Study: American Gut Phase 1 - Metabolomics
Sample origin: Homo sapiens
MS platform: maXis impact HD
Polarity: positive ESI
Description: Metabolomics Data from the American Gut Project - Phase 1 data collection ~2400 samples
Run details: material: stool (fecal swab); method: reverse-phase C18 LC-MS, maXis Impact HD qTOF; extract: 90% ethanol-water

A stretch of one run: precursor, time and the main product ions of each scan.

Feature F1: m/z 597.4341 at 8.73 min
**> 10 %** 597.434
**≤ 10 %** 597.290

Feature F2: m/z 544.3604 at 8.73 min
**> 10 %** 227.203, 544.356
**≤ 10 %** 116.995, 117.090, 186.126, 195.174, 200.176, 227.159, 227.812, 228.207, 311.296, 313.204, 361.175, 454.302, 537.096, 541.556, 542.440, 542.542

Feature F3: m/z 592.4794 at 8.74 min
**> 10 %** 115.110, 117.089, 171.136, 199.168, 200.173, 227.200, 228.203, 255.195, 255.232, 256.235, 309.331, 310.316, 339.328, 575.448, 592.472
**≤ 10 %** 311.316, 366.264, 590.482

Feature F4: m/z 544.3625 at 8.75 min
**> 10 %** 184.185, 227.197, 228.205, 312.294, 494.497, 541.410, 544.362
**≤ 10 %** 87.042, 99.081, 109.098, 146.113, 185.086, 199.161, 200.169, 214.045, 324.230, 467.295, 494.001

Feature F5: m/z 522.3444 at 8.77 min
**> 10 %** 80.055, 142.024, 227.198, 312.296, 522.348
**≤ 10 %** 85.099, 168.956, 171.095, 171.137, 190.895, 201.154, 208.912, 266.022, 333.132, 351.206, 403.393, 495.017, 520.359

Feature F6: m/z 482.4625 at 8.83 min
**> 10 %** 264.268, 265.271, 282.280, 283.281, 464.451, 465.457
**≤ 10 %** 87.045, 97.099, 172.859, 200.198, 218.085, 247.243, 252.270, 265.069, 283.178, 401.353, 464.375, 466.158

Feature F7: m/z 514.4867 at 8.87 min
**> 10 %** 87.048, 171.128, 221.145, 224.221, 242.247, 260.257, 273.240, 478.472, 496.359, 496.467, 497.030, 497.479, 497.958, 511.247, 511.405, 512.396, 512.502, 514.480

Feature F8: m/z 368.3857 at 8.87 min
**> 10 %** 256.268, 368.388
**≤ 10 %** 87.067, 212.197, 325.203, 351.317

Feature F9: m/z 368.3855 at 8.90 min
**> 10 %** 88.074, 97.100, 368.388
**≤ 10 %** 95.085, 100.076, 111.116, 114.052, 121.099, 135.118, 144.138, 175.132, 189.157, 204.086, 243.286, 256.260, 268.976, 283.239, 366.369

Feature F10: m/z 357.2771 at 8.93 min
**> 10 %** 135.115, 357.275
**≤ 10 %** 81.071, 130.080, 135.086, 147.081, 161.129, 165.134, 181.121, 190.164, 193.126, 196.144, 215.179, 229.197, 247.163, 261.182, 339.272, 355.244

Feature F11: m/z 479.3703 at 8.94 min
**> 10 %** 87.046, 98.983, 435.359, 479.371
**≤ 10 %** 99.991, 109.099, 116.992, 145.083, 151.120, 207.224, 267.175, 268.174, 280.843, 390.383, 436.361, 468.891, 476.144

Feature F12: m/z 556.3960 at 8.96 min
**> 10 %** 97.101, 111.105, 117.092, 124.083, 151.149, 175.133, 176.135, 186.121, 193.125, 196.140, 227.198, 291.221, 317.247, 324.225, 553.238, 553.364, 553.459, 554.408

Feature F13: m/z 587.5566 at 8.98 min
**> 10 %** 97.067, 103.082, 145.085, 204.152, 255.286, 322.277, 323.187, 334.233, 558.020, 585.473, 585.565, 587.551
**≤ 10 %** 113.095, 262.193, 380.763, 584.557, 585.381, 586.034

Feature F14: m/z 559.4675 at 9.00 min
**> 10 %** 146.111, 175.061, 175.132, 186.124, 203.182, 261.237, 273.189, 375.331, 439.281, 515.305, 542.475, 543.487, 556.523, 557.375, 557.444, 559.470
**≤ 10 %** 81.031, 83.086

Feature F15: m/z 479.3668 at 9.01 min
**> 10 %** 87.043, 98.983, 267.175, 365.174, 435.353
**≤ 10 %** 80.974, 111.115, 203.126, 230.182, 244.077, 253.047, 266.280, 279.197, 311.136, 383.176, 437.366, 466.475, 477.406

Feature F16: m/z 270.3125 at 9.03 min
**> 10 %** 270.314
**≤ 10 %** 86.100, 127.145, 251.233

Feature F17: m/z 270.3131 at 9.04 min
**> 10 %** 270.313
**≤ 10 %** 84.087, 104.066, 222.829

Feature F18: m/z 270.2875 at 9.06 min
**> 10 %** 86.104, 128.107, 158.148

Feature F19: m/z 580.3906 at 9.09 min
**> 10 %** 101.059, 161.072, 175.132, 186.090, 227.200, 255.232, 266.286, 461.443, 559.481, 561.511, 562.515, 563.560, 564.551, 565.540, 577.505, 577.905, 578.471, 580.392

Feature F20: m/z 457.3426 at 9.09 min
**> 10 %** 181.028, 191.089, 285.262, 316.186, 339.309, 457.347
**≤ 10 %** 87.042, 137.021, 137.095, 153.130, 290.811, 294.167, 354.229, 358.006, 395.236, 455.452

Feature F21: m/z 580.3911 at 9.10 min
**> 10 %** 117.090, 199.166, 227.195, 255.228, 255.250, 273.193, 282.277, 284.294, 299.257, 302.705, 379.300, 559.474, 563.488, 564.541, 577.447, 577.913, 578.418, 580.387

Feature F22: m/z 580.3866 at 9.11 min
**> 10 %** 117.089, 186.123, 227.198, 564.527, 577.904, 580.387
**≤ 10 %** 233.174, 256.257, 280.269, 281.260, 282.275, 283.268, 310.307, 324.293, 535.535, 543.870, 578.364, 578.407

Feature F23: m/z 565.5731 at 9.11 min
**> 10 %** 281.295, 282.279, 283.281, 299.304, 309.326, 310.310, 311.313, 327.339, 565.566
**≤ 10 %** 227.202, 300.304, 312.320, 328.343, 548.508

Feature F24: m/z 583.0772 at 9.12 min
**> 10 %** 189.155, 233.178, 255.226, 282.279, 283.257, 313.193, 545.479, 580.390, 580.890, 581.398
**≤ 10 %** 87.042, 153.860, 342.217, 349.271, 370.265, 546.513, 565.529, 579.269

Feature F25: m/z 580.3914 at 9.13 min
**> 10 %** 227.200, 580.388
**≤ 10 %** 133.081, 147.870, 189.129, 233.171, 255.235, 256.236, 273.166, 296.256, 310.305, 439.287, 446.834, 559.479, 561.492, 577.516, 577.938, 578.391

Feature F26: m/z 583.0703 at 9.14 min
**> 10 %** 81.031, 117.090, 186.124, 285.311, 558.034, 579.540, 580.385, 580.882, 581.383
**≤ 10 %** 157.127, 185.115, 243.144, 245.228, 311.290, 313.286, 573.409, 581.259, 581.462

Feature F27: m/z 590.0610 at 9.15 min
**> 10 %** 81.029, 175.131, 228.818, 247.831, 309.324, 310.312, 334.242, 352.248, 544.349, 575.501, 587.417, 587.550, 588.386, 588.551, 590.063
**≤ 10 %** 257.118, 357.277, 424.100

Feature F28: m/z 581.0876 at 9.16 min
**> 10 %** 117.093, 118.093, 175.130, 215.140, 244.169, 263.246, 282.277, 291.217, 302.206, 307.229, 313.275, 324.306, 337.719, 389.246, 561.483, 578.419, 579.410, 579.540

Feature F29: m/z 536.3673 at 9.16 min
**> 10 %** 87.042, 198.917, 227.203, 255.232, 282.275, 283.272, 283.297, 299.308, 334.194, 472.537, 534.484
**≤ 10 %** 109.100, 124.116, 223.063, 250.253, 281.139, 302.300, 468.492

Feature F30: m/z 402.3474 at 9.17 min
**> 10 %** 136.051, 137.057, 150.089, 400.309, 402.350
**≤ 10 %** 111.115, 138.068, 145.096, 147.077, 150.063, 151.074, 159.082, 163.076, 177.086, 201.162, 239.227, 359.295, 400.244

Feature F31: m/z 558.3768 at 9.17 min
**> 10 %** 87.043, 124.087, 131.088, 190.893, 199.166, 279.238, 284.271, 313.281, 314.270, 357.282, 389.346, 515.314, 519.510, 537.501, 538.493, 556.342, 556.393, 558.374

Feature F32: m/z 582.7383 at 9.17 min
**> 10 %** 81.032, 117.092, 151.145, 168.078, 185.158, 186.124, 215.143, 244.161, 251.197, 279.234, 299.304, 331.228, 419.129, 558.020, 579.251, 580.386, 580.513, 580.888

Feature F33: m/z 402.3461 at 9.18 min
**> 10 %** 137.059, 177.090, 402.349
**≤ 10 %** 84.901, 126.055, 132.078, 138.065, 150.067, 150.090, 161.131, 178.097, 192.116, 242.278, 335.870, 341.329, 355.197, 400.197, 400.305

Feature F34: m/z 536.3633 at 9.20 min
**> 10 %** 101.067, 128.146, 211.206, 251.058, 282.279, 283.274, 299.298, 534.506, 536.361
**≤ 10 %** 83.083, 145.104, 183.176, 306.053, 314.276, 357.063, 455.201, 504.482, 534.382

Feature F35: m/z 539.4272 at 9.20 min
**> 10 %** 81.065, 264.270, 272.267, 275.112, 281.290, 282.278, 283.282, 327.202, 340.357, 455.329, 524.461, 536.367, 537.382, 537.531, 539.425
**≤ 10 %** 245.221, 403.268, 536.760

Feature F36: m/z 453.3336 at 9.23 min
**> 10 %** 98.982, 187.037, 453.332
**≤ 10 %** 147.074, 196.205, 253.255, 277.096, 299.200, 310.320, 313.264, 381.290, 435.156, 450.401, 451.471

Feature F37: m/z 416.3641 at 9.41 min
**> 10 %** 150.068, 151.074, 191.107, 416.363
**≤ 10 %** 97.100, 119.083, 120.080, 121.072, 130.860, 142.161, 144.927, 152.083, 163.070, 176.080, 177.087, 297.238, 374.320, 413.365

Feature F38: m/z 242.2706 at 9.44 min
**> 10 %** 85.100, 202.218, 215.101

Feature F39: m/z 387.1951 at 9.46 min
**> 10 %** 97.064, 109.065, 385.257, 385.345, 387.199
**≤ 10 %** 95.084, 110.066, 123.083, 149.132, 157.102, 171.118, 221.228, 315.305, 341.208, 367.333, 368.360, 369.394, 373.259

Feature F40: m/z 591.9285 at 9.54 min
**> 10 %** 175.146, 227.197, 239.234, 255.226, 283.258, 310.310, 313.274, 334.247, 352.245, 544.273, 583.898, 588.561, 588.891, 589.373, 589.423, 589.559, 589.888, 590.360

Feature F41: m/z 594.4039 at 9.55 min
**> 10 %** 313.272, 594.405
**≤ 10 %** 121.101, 227.205, 235.159, 240.138, 240.224, 255.228, 283.262, 310.308, 311.314, 339.298, 356.276, 573.489, 578.538, 591.482, 592.402, 592.524

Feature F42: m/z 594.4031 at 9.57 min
**> 10 %** 591.358, 591.922, 592.436, 592.530, 594.406
**≤ 10 %** 87.044, 123.114, 166.088, 227.199, 228.206, 255.230, 292.307, 311.284, 313.271, 339.287, 534.427, 591.483, 592.361

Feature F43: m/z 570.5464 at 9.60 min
**> 10 %** 254.277, 266.284, 284.261, 284.290, 552.526, 553.538, 567.371, 568.401, 570.549
**≤ 10 %** 116.941, 193.130, 203.988, 255.238, 283.278, 304.986, 311.288, 516.499, 534.516

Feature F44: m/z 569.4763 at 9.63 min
**> 10 %** 163.145, 193.134, 203.122, 215.147, 238.252, 266.289, 284.293, 285.310, 310.324, 421.252, 469.317, 510.479, 534.531, 552.535, 553.543, 567.328, 567.373, 569.473

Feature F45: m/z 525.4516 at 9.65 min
**> 10 %** 87.050, 177.114, 184.932, 264.273, 265.270, 471.213, 486.350, 522.591, 523.285, 525.448
**≤ 10 %** 250.265, 263.130, 403.282, 465.283, 507.439, 522.461, 523.325, 523.523

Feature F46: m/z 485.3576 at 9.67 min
**> 10 %** 119.008, 483.266, 485.361
**≤ 10 %** 83.086, 89.057, 118.985, 143.106, 150.089, 158.966, 199.167, 265.249, 266.246, 411.317, 414.977, 449.440, 466.385, 478.738, 482.006

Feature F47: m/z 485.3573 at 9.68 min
**> 10 %** 104.994, 485.360
**≤ 10 %** 87.045, 109.096, 119.008, 128.064, 213.190, 227.194, 265.253, 301.125, 405.341, 481.427, 482.355, 482.419, 482.986, 483.348

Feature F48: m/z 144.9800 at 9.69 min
**> 10 %** 121.965, 122.966, 131.960, 144.980
**≤ 10 %** 100.076, 117.958

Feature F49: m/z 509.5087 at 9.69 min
**> 10 %** 253.258, 254.247, 271.272, 281.295, 282.279, 507.329, 509.508
**≤ 10 %** 85.099, 107.070, 272.270, 283.288, 299.301, 309.324, 466.375, 474.783, 506.340, 506.848, 507.361

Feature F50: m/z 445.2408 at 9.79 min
**> 10 %** 399.231, 443.332, 445.240
**≤ 10 %** 96.092, 341.190, 403.229, 442.283

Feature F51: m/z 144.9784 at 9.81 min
**> 10 %** 121.966, 131.962, 144.981
**≤ 10 %** 80.939, 122.965, 123.962

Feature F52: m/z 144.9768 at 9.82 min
**> 10 %** 121.966, 131.959
**≤ 10 %** 121.909, 133.962

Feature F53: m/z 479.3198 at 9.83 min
**> 10 %** 98.982, 241.107, 267.165, 479.321
**≤ 10 %** 124.934, 219.141, 224.204, 240.088, 311.144, 311.290, 476.290, 477.229, 477.288, 477.438

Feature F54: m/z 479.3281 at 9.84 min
**> 10 %** 98.984, 462.283, 479.324
**≤ 10 %** 89.063, 124.936, 205.192, 237.112, 309.275, 310.314, 311.135, 368.031, 435.351, 436.399, 437.235, 437.362, 460.430, 476.269, 477.244

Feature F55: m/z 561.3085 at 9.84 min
**> 10 %** 515.315, 559.379, 559.521
**≤ 10 %** 124.086, 125.091, 233.165, 252.270, 282.285, 393.206, 411.265, 473.269, 479.306, 516.326, 521.032, 523.214, 546.535, 559.265, 559.317

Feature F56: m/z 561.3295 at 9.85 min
**> 10 %** 124.085, 546.536, 559.385, 559.531, 561.324
**≤ 10 %** 266.285, 281.253, 282.279, 371.093, 457.294, 472.305, 473.275, 513.354, 515.266, 515.302, 517.342, 559.334, 559.455

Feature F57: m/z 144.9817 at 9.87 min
**> 10 %** 121.966, 131.962, 144.981
**≤ 10 %** 133.540

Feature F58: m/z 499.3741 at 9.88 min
**> 10 %** 133.021, 411.318, 499.373
**≤ 10 %** 84.086, 87.045, 138.135, 185.083, 199.164, 235.136, 264.274, 291.220, 304.140, 357.189, 438.214, 452.362, 457.290, 466.247, 496.288

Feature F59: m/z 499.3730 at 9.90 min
**> 10 %** 87.042, 133.022, 457.350, 499.369
**≤ 10 %** 119.088, 132.992, 134.020, 268.172, 356.151, 381.175, 411.251, 411.317, 437.244, 453.066, 457.309, 485.274, 497.245, 497.438

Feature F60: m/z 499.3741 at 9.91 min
**> 10 %** 87.043, 133.024, 499.373
**≤ 10 %** 85.099, 98.983, 212.139, 256.236, 257.182, 286.814, 361.208, 376.249, 411.314, 412.322, 425.179, 455.357, 457.266, 475.752, 490.148

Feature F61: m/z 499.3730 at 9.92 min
**> 10 %** 133.025, 457.273, 457.341, 499.372
**≤ 10 %** 87.042, 98.985, 104.992, 158.960, 170.158, 217.177, 239.082, 264.262, 283.264, 313.180, 399.245, 451.368, 480.389, 497.392

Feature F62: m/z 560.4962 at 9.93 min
**> 10 %** 125.078, 125.093, 135.112, 264.269, 276.873, 282.278, 411.284, 457.295, 479.321, 483.260, 484.133, 499.392, 515.328, 516.313, 546.524, 558.340, 558.373, 560.504

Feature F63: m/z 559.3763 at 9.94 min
**> 10 %** 124.083, 557.366, 559.383
**≤ 10 %** 87.047, 131.076, 203.134, 225.015, 261.164, 263.218, 264.272, 282.096, 311.295, 483.172, 500.355, 515.318, 516.326, 556.398, 557.418

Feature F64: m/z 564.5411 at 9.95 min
**> 10 %** 252.268, 262.248, 264.268, 265.270, 282.282, 310.310, 499.375, 515.327, 546.488, 546.527, 547.526, 561.324, 561.522, 562.330
**≤ 10 %** 281.285, 284.275, 286.952, 561.395

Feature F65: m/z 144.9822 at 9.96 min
**> 10 %** 121.964, 131.961, 144.981
**≤ 10 %** 123.970

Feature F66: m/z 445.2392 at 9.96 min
**> 10 %** 181.132, 443.299, 443.332, 445.238
**≤ 10 %** 107.086, 123.112, 140.144, 265.156, 341.191, 371.241, 379.361, 399.245, 400.064, 417.370, 429.046

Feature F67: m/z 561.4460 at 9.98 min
**> 10 %** 124.088, 135.118, 213.025, 264.268, 282.280, 299.301, 310.290, 513.354, 515.318, 546.514, 559.377, 559.518, 561.451
**≤ 10 %** 252.266, 330.850, 457.275, 528.521, 547.518

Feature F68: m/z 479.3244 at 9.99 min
**> 10 %** 98.983, 479.325
**≤ 10 %** 116.992, 124.936, 135.115, 312.133, 329.147, 390.999, 435.361, 436.311, 439.256, 465.330, 477.390

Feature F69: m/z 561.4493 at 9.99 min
**> 10 %** 252.268, 264.265, 282.282, 515.316, 546.529, 559.378, 559.524, 561.445
**≤ 10 %** 81.064, 124.085, 138.125, 159.977, 432.097, 501.373, 505.292, 528.515, 547.532, 559.870

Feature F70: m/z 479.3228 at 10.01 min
**> 10 %** 98.984, 479.322
**≤ 10 %** 80.971, 134.992, 155.017, 169.972, 243.018, 267.176, 269.004, 311.135, 312.134, 314.296, 465.371

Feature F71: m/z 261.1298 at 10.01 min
**> 10 %** 261.132
**≤ 10 %** 134.092, 203.181

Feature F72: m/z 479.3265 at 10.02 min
**> 10 %** 98.982, 311.136, 479.323
**≤ 10 %** 82.945, 89.056, 123.079, 124.935, 177.111, 216.979, 240.963, 267.063, 267.168, 270.999, 308.809, 336.983, 412.233, 422.815, 455.946

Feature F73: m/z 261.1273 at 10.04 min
**> 10 %** 261.131
**≤ 10 %** 123.098, 178.960, 220.868, 259.175

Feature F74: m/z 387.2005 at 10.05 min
**> 10 %** 385.257, 385.290, 387.196
**≤ 10 %** 123.101, 133.081, 265.130, 318.993, 323.963, 341.194, 342.203, 382.735, 384.996
